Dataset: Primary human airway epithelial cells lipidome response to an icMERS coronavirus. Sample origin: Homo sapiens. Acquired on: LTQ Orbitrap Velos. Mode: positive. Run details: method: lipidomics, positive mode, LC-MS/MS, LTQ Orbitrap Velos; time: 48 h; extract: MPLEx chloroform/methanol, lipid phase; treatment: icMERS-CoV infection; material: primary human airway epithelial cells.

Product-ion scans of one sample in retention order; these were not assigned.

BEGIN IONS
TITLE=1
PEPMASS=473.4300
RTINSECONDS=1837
455.2809 999
456.3197 368
417.2227 300
382.1924 219
279.0904 203
237.0789 157
356.9384 154
413.1792 148
278.1259 122
415.2651 107
END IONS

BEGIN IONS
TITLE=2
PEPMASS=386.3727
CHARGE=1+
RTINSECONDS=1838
368.2990 999
325.3381 645
369.3070 549
297.2698 536
324.3559 116
282.2942 104
328.2171 87
326.2354 87
350.3669 72
340.3403 71
END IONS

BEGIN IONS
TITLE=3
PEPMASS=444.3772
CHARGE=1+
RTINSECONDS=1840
426.3833 999
427.3431 560
223.1931 354
311.2435 319
325.2521 318
318.1885 302
386.6621 222
384.3782 219
388.3182 214
324.2660 174
END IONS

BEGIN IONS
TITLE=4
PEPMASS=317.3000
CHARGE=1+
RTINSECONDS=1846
299.2618 999
93.0007 780
149.1286 145
135.0692 122
247.1289 96
163.0791 95
233.1855 94
215.1387 91
261.2260 86
191.1511 83
END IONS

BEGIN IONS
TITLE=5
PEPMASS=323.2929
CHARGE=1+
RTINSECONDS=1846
109.1007 999
123.1162 878
323.2883 822
95.0851 766
137.1317 704
113.0591 686
151.1474 589
245.0951 578
305.2826 483
97.1008 407
END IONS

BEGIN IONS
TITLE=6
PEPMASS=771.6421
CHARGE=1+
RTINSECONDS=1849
184.0721 999
185.0759 147
193.1005 100
117.0689 73
657.4880 69
487.2144 62
177.0074 62
106.8897 58
429.8912 54
146.9754 52
END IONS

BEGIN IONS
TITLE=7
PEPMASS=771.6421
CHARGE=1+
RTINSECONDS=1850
753.5333 999
630.7162 479
754.4624 388
673.6090 211
599.5947 189
711.4835 181
657.5455 174
712.5621 170
735.5507 135
184.0757 125
END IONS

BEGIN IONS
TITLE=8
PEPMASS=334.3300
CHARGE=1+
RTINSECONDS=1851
317.3084 999
316.3472 368
299.3310 239
224.2257 107
278.2116 102
250.2896 79
179.1488 70
210.1800 62
212.2326 58
226.2884 42
END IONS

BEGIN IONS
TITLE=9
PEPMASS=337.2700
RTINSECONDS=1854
319.3463 999
301.3264 328
259.2456 158
306.3574 140
291.3527 113
109.1499 99
277.2990 96
193.0388 92
95.0670 81
233.1808 80
END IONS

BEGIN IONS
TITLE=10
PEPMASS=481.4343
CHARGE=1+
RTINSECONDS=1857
225.1999 999
463.4342 289
300.3027 100
464.3599 46
421.3298 36
END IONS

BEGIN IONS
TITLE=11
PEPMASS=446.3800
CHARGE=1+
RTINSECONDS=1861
430.1670 999
428.2854 784
429.2987 464
226.1955 199
411.4246 150
320.3148 148
342.2179 137
326.3398 114
368.3554 93
327.2165 89
END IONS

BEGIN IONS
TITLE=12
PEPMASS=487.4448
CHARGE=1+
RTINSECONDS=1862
469.4085 999
431.2623 568
409.2006 432
470.3484 387
445.3047 381
353.1813 258
321.2421 204
207.1033 180
361.2615 136
367.3421 114
END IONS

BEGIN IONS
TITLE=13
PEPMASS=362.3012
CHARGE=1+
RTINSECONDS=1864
344.2727 999
345.2003 747
221.0485 586
137.0784 490
314.2614 410
327.2947 260
229.2330 242
119.1464 208
288.2968 203
159.1494 191
END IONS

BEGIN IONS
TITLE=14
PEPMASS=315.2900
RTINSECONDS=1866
117.0352 999
297.2240 355
284.2482 161
193.0779 149
195.1319 77
259.1110 52
283.3288 51
END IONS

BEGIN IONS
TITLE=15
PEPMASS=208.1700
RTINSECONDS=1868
191.1217 999
180.2233 412
173.1599 279
190.2461 185
149.0722 46
END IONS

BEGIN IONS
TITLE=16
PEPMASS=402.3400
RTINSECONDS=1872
312.2958 999
384.3315 857
311.2926 709
313.2988 530
366.3210 59
283.2614 41
END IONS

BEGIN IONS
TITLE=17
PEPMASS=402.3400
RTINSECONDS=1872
384.3844 999
312.3411 760
383.3891 539
311.3625 366
313.3377 171
385.1911 31
END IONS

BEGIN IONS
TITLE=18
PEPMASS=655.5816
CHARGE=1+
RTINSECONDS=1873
638.3892 999
535.3287 396
637.4601 345
309.1612 136
207.0714 113
221.0818 109
599.3774 107
415.2798 82
515.4686 80
193.1432 74
END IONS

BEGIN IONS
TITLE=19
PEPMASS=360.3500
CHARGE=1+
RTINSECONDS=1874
115.0762 999
342.3327 938
343.2617 591
314.3391 271
325.2333 142
191.1242 135
151.1196 77
315.2872 75
192.0935 70
255.3182 69
END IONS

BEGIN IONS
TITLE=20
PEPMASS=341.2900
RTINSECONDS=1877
341.2916 999
324.9848 20
105.0327 17
95.0848 11
109.1007 11
91.0538 9
296.2943 7
323.1404 5
97.1003 5
END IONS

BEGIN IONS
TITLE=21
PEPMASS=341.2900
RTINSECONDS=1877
323.2457 999
221.0357 264
267.1805 197
281.2851 197
285.3090 184
219.0923 176
313.2742 136
322.3758 114
299.2339 102
245.2440 77
END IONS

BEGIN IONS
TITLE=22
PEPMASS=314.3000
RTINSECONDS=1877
314.3033 999
283.2614 525
209.1183 39
196.1103 24
108.0803 23
END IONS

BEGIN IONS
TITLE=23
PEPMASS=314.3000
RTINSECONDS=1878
283.3310 999
267.3335 62
284.2697 61
297.1763 50
236.2957 41
END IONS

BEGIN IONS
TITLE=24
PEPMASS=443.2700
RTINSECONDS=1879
425.3797 999
325.2234 638
223.1703 625
426.4115 622
221.1234 443
339.2526 420
117.0866 295
365.3608 242
235.1467 232
317.3600 227
END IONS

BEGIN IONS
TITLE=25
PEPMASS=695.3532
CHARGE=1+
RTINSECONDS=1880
597.6313 999
677.4958 844
608.4874 401
575.5264 335
635.5258 309
637.3962 290
676.5568 269
639.4926 222
678.4319 207
659.6583 143
END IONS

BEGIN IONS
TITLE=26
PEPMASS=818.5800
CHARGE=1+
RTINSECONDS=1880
184.0722 999
418.2445 225
633.5718 111
731.5005 99
186.0775 89
355.2513 85
185.0748 59
185.1519 57
165.9904 38
205.9588 31
END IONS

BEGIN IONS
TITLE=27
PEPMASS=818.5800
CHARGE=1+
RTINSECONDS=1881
633.7083 999
818.5787 270
800.6334 154
731.5862 69
632.6608 64
418.3303 56
782.6779 48
801.6917 37
END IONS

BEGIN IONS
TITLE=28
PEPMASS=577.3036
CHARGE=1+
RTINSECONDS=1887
457.2758 999
559.3802 435
439.2731 258
440.2579 127
336.1945 120
231.0466 72
560.4492 59
558.5255 58
232.0517 56
349.3011 50
END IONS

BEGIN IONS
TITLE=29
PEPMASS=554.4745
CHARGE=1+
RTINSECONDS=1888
311.2926 999
199.1316 895
554.4744 546
117.0691 39
END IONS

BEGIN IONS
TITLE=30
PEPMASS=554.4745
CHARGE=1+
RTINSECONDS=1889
311.3439 999
199.1172 376
537.4319 173
536.5208 162
519.4474 58
312.3137 46
413.2499 43
244.2168 30
END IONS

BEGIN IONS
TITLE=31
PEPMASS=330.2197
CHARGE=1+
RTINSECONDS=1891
312.3234 999
313.2360 194
210.1006 134
209.2043 83
270.2626 62
294.3500 51
END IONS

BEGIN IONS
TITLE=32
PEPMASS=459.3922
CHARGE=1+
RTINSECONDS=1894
441.3160 999
403.2425 675
442.3531 355
401.4474 183
399.2661 165
339.2215 150
423.2922 79
375.2032 77
355.2723 77
415.2407 70
END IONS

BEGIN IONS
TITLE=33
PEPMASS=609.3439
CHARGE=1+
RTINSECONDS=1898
591.3781 999
524.4587 511
355.0322 379
525.5113 362
592.4352 148
279.0238 121
549.4869 104
424.4243 97
551.5234 89
457.3288 81
END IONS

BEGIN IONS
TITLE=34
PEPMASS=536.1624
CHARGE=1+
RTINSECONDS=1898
299.0598 999
281.0493 601
149.0439 507
415.0336 440
344.9738 200
359.0261 160
167.0543 150
117.0691 109
223.0620 96
221.0826 91
END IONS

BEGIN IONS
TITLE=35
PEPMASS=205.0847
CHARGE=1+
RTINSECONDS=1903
149.1432 999
187.1744 263
201.2530 236
177.1796 188
159.1884 160
135.1090 147
145.1806 95
199.1227 87
163.8953 80
188.1702 78
END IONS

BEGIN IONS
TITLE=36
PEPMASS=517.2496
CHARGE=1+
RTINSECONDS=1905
323.1412 999
321.1387 509
117.0091 115
499.3873 84
439.2348 69
END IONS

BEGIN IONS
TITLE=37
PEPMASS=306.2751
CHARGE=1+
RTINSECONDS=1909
288.2151 999
289.2325 304
242.2304 190
303.2104 186
287.2809 177
278.2882 176
208.2363 132
243.1432 124
165.0191 122
245.3014 121
END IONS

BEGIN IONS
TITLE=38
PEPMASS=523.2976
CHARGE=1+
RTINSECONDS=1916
401.2172 999
325.1558 358
505.3517 355
195.1036 335
221.0683 269
506.3708 123
193.0783 108
504.6591 79
463.3642 65
309.2474 47
END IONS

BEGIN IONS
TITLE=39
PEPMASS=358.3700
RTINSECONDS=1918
341.2620 999
340.2849 858
249.2267 387
323.2520 125
251.1473 114
266.3105 103
191.0375 81
297.2873 78
322.2837 72
302.2481 57
END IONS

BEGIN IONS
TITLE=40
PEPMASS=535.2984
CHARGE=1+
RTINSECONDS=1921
415.2859 999
517.4383 338
413.2773 186
207.1073 136
297.1574 124
311.1958 118
337.2104 118
193.0843 94
518.4204 90
475.4792 70
END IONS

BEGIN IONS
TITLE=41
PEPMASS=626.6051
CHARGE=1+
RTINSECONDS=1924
608.6112 999
609.4991 760
541.2935 265
284.3365 249
568.5373 229
521.4283 207
539.3746 190
607.8205 187
550.3999 162
566.4946 160
END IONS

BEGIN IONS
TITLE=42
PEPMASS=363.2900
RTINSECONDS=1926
307.2611 999
345.2989 931
247.1903 728
222.2119 239
306.3365 207
223.1552 177
305.3204 143
327.3199 133
177.1521 128
265.1767 123
END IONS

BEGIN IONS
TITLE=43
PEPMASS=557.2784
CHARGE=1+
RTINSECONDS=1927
539.4753 999
538.5418 475
363.2089 473
362.2818 354
540.4030 259
497.4780 176
549.0670 169
407.3905 160
361.1921 145
521.6323 126
END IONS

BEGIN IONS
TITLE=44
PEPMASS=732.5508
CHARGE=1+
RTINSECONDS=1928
184.0054 999
714.6073 199
732.5601 128
715.5461 73
591.5791 36
184.8365 34
END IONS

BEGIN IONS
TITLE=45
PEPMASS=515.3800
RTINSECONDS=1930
321.1473 999
497.4792 544
498.4294 225
455.2154 146
459.2949 141
437.3275 112
427.3607 79
321.8003 72
441.3733 71
479.4149 63
END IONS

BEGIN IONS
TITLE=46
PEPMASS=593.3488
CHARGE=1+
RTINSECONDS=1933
263.0796 999
575.4385 932
585.0583 360
441.3016 243
455.2292 209
533.3002 196
535.4628 185
473.3655 173
576.2969 133
519.4269 122
END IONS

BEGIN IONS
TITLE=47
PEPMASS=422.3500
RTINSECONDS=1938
164.0826 999
165.0561 886
404.3464 283
166.0420 241
302.2779 169
301.2820 159
403.3504 154
422.3542 106
105.0696 72
284.2940 42
END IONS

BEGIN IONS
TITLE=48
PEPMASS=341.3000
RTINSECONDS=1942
323.3061 999
267.2257 826
249.2278 92
285.2232 92
305.3043 91
228.2057 85
281.2731 56
299.2035 42
170.1740 38
153.1555 37
END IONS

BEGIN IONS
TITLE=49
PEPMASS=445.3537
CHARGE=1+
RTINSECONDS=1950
429.1528 999
427.4885 256
328.3839 76
428.5249 64
367.2188 60
341.1888 51
319.2269 46
325.2782 44
387.3709 36
426.4746 36
END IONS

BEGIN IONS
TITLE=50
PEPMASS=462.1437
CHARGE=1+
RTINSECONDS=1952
445.0759 999
453.2361 103
443.4598 62
END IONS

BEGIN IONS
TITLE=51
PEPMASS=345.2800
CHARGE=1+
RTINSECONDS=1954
345.2768 999
201.1263 398
173.0951 52
219.1368 32
149.0589 20
177.0900 15
END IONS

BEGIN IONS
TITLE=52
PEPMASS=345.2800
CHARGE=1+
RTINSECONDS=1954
201.1270 999
327.3096 206
219.0963 109
173.1394 45
217.2312 33
271.2331 31
251.2285 30
END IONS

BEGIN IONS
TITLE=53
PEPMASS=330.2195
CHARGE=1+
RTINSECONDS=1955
312.3337 999
210.1761 378
313.2200 355
209.0956 264
295.2875 130
270.1989 130
252.1438 70
300.3501 60
225.1825 59
274.2096 57
END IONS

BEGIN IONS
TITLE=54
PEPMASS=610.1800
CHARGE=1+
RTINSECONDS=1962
355.0679 999
285.0080 259
221.0830 250
299.0602 204
239.0934 171
149.0440 164
281.0496 123
400.9825 104
415.0341 91
418.9929 78
END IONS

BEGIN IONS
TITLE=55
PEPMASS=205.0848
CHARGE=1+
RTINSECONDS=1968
148.9799 999
187.0963 799
164.0103 293
163.0937 258
188.1755 257
169.0752 109
137.0977 99
95.0514 90
177.1863 72
135.1492 68
END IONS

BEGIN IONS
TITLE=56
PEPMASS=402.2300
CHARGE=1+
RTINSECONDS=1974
312.2958 999
402.2250 796
311.2928 436
345.1592 266
313.2990 207
346.1629 145
283.2610 41
370.2505 36
384.3280 30
END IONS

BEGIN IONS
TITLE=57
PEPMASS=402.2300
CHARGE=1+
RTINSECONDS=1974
312.2851 999
311.3008 494
384.3590 219
313.3019 206
345.1507 202
383.3556 104
346.1977 104
385.2152 32
283.2531 31
END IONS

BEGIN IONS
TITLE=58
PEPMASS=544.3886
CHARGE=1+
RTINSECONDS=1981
526.5927 999
527.4612 725
457.4141 623
525.8600 344
488.4807 305
486.5003 295
509.3551 284
485.4486 275
484.4534 208
232.1649 200
END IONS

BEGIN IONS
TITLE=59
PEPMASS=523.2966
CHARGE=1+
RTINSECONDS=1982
401.2370 999
325.1690 421
117.0218 112
221.1057 105
505.3019 95
193.0386 89
309.1464 80
END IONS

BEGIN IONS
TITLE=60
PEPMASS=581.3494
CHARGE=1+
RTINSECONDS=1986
298.3361 999
563.4416 508
525.2772 385
564.4496 233
519.3328 196
284.2869 183
562.4627 157
520.4472 156
523.4559 137
521.4265 121
END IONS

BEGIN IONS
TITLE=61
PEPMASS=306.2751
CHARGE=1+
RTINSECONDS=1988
250.0613 999
288.3520 783
289.2788 358
248.2920 320
264.8251 283
164.8943 257
304.2596 181
250.9060 157
231.1404 148
236.2192 142
END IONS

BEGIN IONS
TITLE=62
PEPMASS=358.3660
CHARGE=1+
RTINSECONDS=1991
340.2426 999
341.1850 461
302.2832 170
323.3087 143
322.2380 90
193.0962 67
151.1880 60
281.1587 56
246.2157 51
299.1905 50
END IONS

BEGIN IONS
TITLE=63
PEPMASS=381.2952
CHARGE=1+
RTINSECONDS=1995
363.3189 999
345.3240 130
321.2351 114
335.3977 99
123.1124 95
325.3047 75
364.3285 62
151.1697 58
293.2130 43
307.1748 43
END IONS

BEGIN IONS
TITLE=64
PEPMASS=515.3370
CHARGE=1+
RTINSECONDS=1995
459.3055 999
497.4704 466
441.3514 226
498.4893 134
321.1234 107
455.3516 102
496.5301 89
457.4072 74
384.4322 55
377.4242 53
END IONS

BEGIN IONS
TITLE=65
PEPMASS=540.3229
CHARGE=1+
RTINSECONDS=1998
523.3242 999
522.5826 455
507.1573 226
505.3204 174
455.2035 136
284.1913 85
482.4409 85
480.4723 75
327.2376 71
283.0692 71
END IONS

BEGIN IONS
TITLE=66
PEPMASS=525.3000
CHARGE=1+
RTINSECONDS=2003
403.2511 999
402.2524 599
326.2160 357
327.1792 329
507.4370 193
401.2156 142
325.2469 140
117.0204 120
508.3882 90
222.1385 85
END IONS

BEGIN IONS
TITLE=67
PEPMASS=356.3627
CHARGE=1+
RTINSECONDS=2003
338.3404 999
295.2977 705
286.0078 391
287.0052 167
285.0080 167
282.3127 59
310.3069 54
97.1007 51
102.0541 47
109.1007 44
END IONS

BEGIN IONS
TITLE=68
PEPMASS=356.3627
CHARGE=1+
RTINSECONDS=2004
338.3441 999
295.2858 220
339.2838 102
310.3350 69
268.0388 50
296.3226 33
267.0708 32
END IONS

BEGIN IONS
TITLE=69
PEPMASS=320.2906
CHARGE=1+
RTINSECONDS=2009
302.3020 999
303.2670 330
222.1342 148
236.2831 126
243.1244 117
235.1642 98
285.3152 91
290.3246 90
194.1233 86
292.8034 84
END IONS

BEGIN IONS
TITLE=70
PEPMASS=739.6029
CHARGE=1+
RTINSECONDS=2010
721.4847 999
665.6180 632
641.6842 532
722.4004 400
681.4789 298
457.2344 195
709.5204 134
680.5967 123
654.4153 123
399.3457 108
END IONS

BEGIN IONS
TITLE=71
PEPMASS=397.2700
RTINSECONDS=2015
379.2942 999
323.2162 855
341.2748 404
354.4385 323
378.3354 315
369.4436 259
337.3094 199
368.2639 177
361.3160 169
355.4149 154
END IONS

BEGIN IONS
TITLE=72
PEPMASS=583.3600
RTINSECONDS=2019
565.4230 999
551.4182 499
566.4148 460
527.3795 226
523.3615 216
525.4477 194
299.3696 163
564.6740 155
283.2867 148
300.2879 86
END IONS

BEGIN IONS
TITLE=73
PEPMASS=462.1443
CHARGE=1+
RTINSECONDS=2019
105.0691 999
359.0258 728
117.0689 719
167.0845 651
91.0537 645
109.1003 561
380.2612 526
341.0148 517
131.0844 502
105.0327 484
END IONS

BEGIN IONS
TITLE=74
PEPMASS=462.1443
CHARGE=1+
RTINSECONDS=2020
445.2782 999
444.5465 209
319.2135 130
443.4395 73
446.0756 34
END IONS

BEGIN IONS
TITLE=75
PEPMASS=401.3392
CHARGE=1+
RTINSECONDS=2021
383.3496 999
365.3518 644
311.3226 340
312.3140 134
175.0957 62
257.2473 61
384.0449 51
355.3977 49
239.2099 47
271.1388 47
END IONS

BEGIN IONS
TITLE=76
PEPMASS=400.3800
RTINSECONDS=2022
311.2925 999
400.3764 986
383.3275 106
365.3174 38
END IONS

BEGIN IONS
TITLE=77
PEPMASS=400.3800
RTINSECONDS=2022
311.3181 999
383.3756 857
365.3480 561
253.1651 58
175.0820 52
355.4173 45
300.2564 45
257.3191 44
341.2539 43
382.4052 42
END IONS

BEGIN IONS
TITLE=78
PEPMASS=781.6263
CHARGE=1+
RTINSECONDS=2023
722.5758 999
723.5809 708
763.6599 368
745.5475 295
721.6646 169
599.5992 169
764.6929 121
598.5215 121
683.7434 102
707.6038 82
END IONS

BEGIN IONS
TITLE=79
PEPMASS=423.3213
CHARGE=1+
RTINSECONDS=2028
405.4044 999
382.2852 422
319.3953 139
365.2903 129
363.3655 128
404.4645 91
375.3525 86
379.2598 69
387.3932 66
381.4356 65
END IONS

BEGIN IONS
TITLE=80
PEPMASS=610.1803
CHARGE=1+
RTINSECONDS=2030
355.0677 999
285.0079 263
221.0829 237
299.0600 206
149.0439 164
239.0933 163
281.0495 136
400.9821 103
415.0341 97
418.9932 61
END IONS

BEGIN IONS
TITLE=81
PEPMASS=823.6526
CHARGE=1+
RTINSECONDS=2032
184.0719 999
423.1489 277
465.1527 163
640.5905 100
286.9880 84
146.9808 81
764.6099 68
207.9952 67
233.8409 67
644.2535 62
END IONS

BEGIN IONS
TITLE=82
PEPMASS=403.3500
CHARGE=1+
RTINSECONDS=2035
384.3513 999
366.3771 576
385.3455 300
367.3594 172
356.4032 52
272.2251 44
175.0963 44
258.1894 39
254.1785 39
176.1844 36
END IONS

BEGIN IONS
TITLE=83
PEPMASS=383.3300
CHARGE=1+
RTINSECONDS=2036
365.3262 999
355.3837 346
354.3944 307
323.2186 251
324.2445 83
271.2796 65
257.1996 58
253.1937 50
325.3237 48
285.3522 46
END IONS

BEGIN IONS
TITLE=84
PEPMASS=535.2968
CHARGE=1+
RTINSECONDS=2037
415.2664 999
413.2500 877
207.0991 679
311.1471 387
517.4164 323
337.2145 182
233.1038 143
205.0792 131
309.1800 113
128.9895 108
END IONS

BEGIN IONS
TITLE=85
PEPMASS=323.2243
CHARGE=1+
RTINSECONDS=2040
305.2679 999
245.1500 238
219.1596 158
167.0489 139
265.2138 116
306.3240 109
238.9682 107
277.3192 103
109.0804 94
111.1396 90
END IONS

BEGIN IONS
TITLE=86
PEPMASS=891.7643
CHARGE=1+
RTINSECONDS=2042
491.2370 999
184.0721 545
285.9726 188
489.2206 162
490.2358 154
207.9969 140
804.5405 118
198.9412 98
283.0166 70
659.1094 50
END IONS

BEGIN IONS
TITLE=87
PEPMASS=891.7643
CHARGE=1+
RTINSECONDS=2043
607.5198 999
873.7311 310
491.2879 289
874.7413 127
804.7577 70
608.3457 63
855.9537 52
833.8016 44
832.7512 41
706.7357 38
END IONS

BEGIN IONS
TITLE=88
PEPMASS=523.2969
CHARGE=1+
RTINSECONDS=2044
401.2042 999
325.2372 503
117.0517 135
221.1433 126
309.2071 94
193.1197 82
505.2809 67
445.3088 35
297.2164 32
401.9324 32
END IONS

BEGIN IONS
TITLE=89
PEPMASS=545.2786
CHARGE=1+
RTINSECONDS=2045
527.4358 999
526.5089 296
528.3654 258
489.3712 174
509.3874 143
425.2246 132
467.3627 122
501.0029 102
487.3683 96
510.3310 89
END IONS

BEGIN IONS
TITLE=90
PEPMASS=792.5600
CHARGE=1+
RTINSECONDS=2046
607.6399 999
606.6562 218
605.6054 154
774.6069 101
792.5658 75
END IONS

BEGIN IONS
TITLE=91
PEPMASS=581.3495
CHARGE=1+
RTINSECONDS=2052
563.5380 999
562.5917 128
525.2979 120
564.4316 116
521.4279 48
545.4269 45
523.3914 33
END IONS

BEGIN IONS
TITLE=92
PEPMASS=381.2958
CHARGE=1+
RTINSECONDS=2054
363.3595 999
323.2373 160
345.2826 104
269.2572 87
364.3253 86
362.4159 72
353.4005 65
337.3891 54
255.2876 47
325.3726 45
END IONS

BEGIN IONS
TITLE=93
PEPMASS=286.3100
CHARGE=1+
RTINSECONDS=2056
268.2614 999
269.2450 190
244.1909 43
71.1019 39
END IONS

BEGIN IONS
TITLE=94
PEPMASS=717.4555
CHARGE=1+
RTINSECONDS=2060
700.5270 999
644.4138 291
699.7543 194
532.3021 62
191.1433 61
184.0759 42
619.5363 38
576.5774 37
698.7339 33
588.3535 32
END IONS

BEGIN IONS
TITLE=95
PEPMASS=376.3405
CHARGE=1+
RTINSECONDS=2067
321.1539 999
359.2803 667
358.4000 610
341.1935 275
313.2715 89
256.2759 89
243.2975 84
265.0678 80
316.3166 79
348.4125 65
END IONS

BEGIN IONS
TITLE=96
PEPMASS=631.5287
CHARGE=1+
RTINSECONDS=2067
519.4581 999
476.4547 219
613.4540 75
347.2758 61
364.3013 44
518.7455 42
502.5558 40
END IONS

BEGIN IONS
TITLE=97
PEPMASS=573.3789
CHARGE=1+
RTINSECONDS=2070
555.4750 999
554.6580 363
556.4640 163
513.2985 147
537.5444 119
517.4916 108
515.3093 93
527.5707 80
563.9681 80
495.4723 75
END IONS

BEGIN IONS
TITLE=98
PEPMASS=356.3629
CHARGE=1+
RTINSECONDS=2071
338.3608 999
295.3236 162
339.2617 138
296.3010 132
310.3208 69
268.1571 52
90.0160 37
END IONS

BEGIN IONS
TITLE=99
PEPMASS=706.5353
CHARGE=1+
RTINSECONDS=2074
184.0529 999
706.5366 250
688.4683 231
421.2921 99
422.3419 76
689.5206 70
184.8154 59
468.3723 43
697.5481 31
END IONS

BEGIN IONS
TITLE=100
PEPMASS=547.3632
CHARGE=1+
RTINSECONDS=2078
530.4291 999
531.3465 361
270.3157 271
513.4265 171
529.5098 153
489.3897 125
443.3738 119
512.5258 97
490.3722 94
461.3858 69
END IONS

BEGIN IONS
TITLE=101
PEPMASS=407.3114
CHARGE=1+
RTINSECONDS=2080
389.3566 999
295.0941 681
388.3671 283
349.3226 140
277.2159 131
363.2692 125
347.1779 114
333.3848 94
390.3897 86
182.9255 85
END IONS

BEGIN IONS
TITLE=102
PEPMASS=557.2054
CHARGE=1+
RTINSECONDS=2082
540.2726 999
539.6202 589
538.5891 216
183.2024 132
339.9778 116
299.2538 80
446.3037 72
207.1545 59
499.4297 41
521.4427 41
END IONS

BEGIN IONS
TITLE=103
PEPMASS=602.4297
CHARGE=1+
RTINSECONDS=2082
584.5011 999
515.3157 652
585.4940 610
299.1873 350
270.2530 263
567.4471 221
583.7399 213
593.6661 190
544.4548 186
497.4833 152
END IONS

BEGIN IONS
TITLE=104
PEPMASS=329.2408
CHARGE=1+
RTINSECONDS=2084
312.3507 999
209.1217 993
311.2011 698
253.0276 252
251.1436 208
219.2045 154
207.2135 135
269.1894 112
273.1163 76
255.2525 73
END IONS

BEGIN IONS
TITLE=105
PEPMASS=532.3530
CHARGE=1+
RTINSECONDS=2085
232.0938 999
514.5115 448
515.3856 270
476.3474 229
489.4395 88
497.3972 79
474.3813 78
513.6639 67
270.3276 64
472.2794 63
END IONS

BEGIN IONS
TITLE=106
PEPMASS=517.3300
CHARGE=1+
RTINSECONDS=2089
405.2072 999
404.2046 594
349.1445 332
348.1420 316
461.2700 182
347.1385 103
403.2008 91
292.0796 61
460.2668 49
293.0822 45
END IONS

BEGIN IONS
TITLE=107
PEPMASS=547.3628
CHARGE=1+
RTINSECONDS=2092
529.5104 999
530.5209 557
489.5569 138
528.7115 124
339.1582 100
511.7517 85
427.3992 84
403.4012 83
459.4253 80
353.2216 80
END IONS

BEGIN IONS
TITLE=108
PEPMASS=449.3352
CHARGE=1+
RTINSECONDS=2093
431.3613 999
432.3476 209
389.4409 150
393.2622 134
433.1841 104
391.3536 96
109.1089 62
329.1267 59
407.3612 59
345.2176 57
END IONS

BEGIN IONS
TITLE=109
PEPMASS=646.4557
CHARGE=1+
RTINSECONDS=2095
628.4831 999
629.4633 610
270.3137 382
588.4380 250
586.4525 243
611.4943 157
271.3376 129
559.2859 126
552.4598 124
505.5868 115
END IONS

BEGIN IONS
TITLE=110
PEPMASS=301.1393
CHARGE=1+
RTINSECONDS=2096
283.2575 999
282.3220 739
161.1629 215
255.2787 183
217.2264 162
284.3365 149
273.2943 145
205.1536 108
147.1540 107
203.2544 93
END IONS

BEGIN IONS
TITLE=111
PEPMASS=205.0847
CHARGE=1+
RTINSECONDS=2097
135.1156 999
149.1312 714
177.1272 708
163.1472 629
187.1124 559
121.0996 557
159.1159 501
163.1103 389
114.0357 338
END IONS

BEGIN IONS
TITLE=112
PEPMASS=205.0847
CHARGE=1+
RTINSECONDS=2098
148.9747 999
187.1951 441
159.1090 186
145.0334 88
200.0389 78
163.1969 72
121.1608 70
177.1294 65
152.0130 57
133.1079 41
END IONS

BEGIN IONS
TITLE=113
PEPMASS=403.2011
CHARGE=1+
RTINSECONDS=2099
347.1504 999
385.3331 128
384.3655 90
286.3250 49
311.3030 46
283.3037 33
END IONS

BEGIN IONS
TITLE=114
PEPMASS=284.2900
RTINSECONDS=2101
284.2885 999
266.1559 416
267.1669 180
224.1439 146
248.2732 57
249.1315 42
242.1517 33
210.1914 28
137.1411 25
123.0217 24
END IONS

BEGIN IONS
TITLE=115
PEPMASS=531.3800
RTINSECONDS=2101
475.2847 999
232.0777 769
513.3598 376
474.3213 167
471.3352 75
473.4024 72
419.2178 71
514.3184 60
472.3758 48
411.2190 40
END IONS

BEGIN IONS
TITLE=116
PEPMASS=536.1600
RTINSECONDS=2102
299.0600 999
281.0495 652
415.0339 601
149.0440 423
359.0263 171
503.1045 125
167.0545 112
344.9739 109
223.0621 104
221.0827 104
END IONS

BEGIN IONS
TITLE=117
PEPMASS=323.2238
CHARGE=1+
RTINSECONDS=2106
305.2887 999
265.3276 295
287.2874 213
245.2134 115
295.2932 100
263.2380 99
123.1658 96
281.3319 94
306.2715 89
205.1918 89
END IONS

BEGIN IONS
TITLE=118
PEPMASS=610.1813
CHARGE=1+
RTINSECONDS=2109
355.0676 999
285.0078 264
221.0829 246
299.0598 214
149.0439 164
239.0932 145
281.0494 130
400.9821 105
415.0342 91
418.9932 71
END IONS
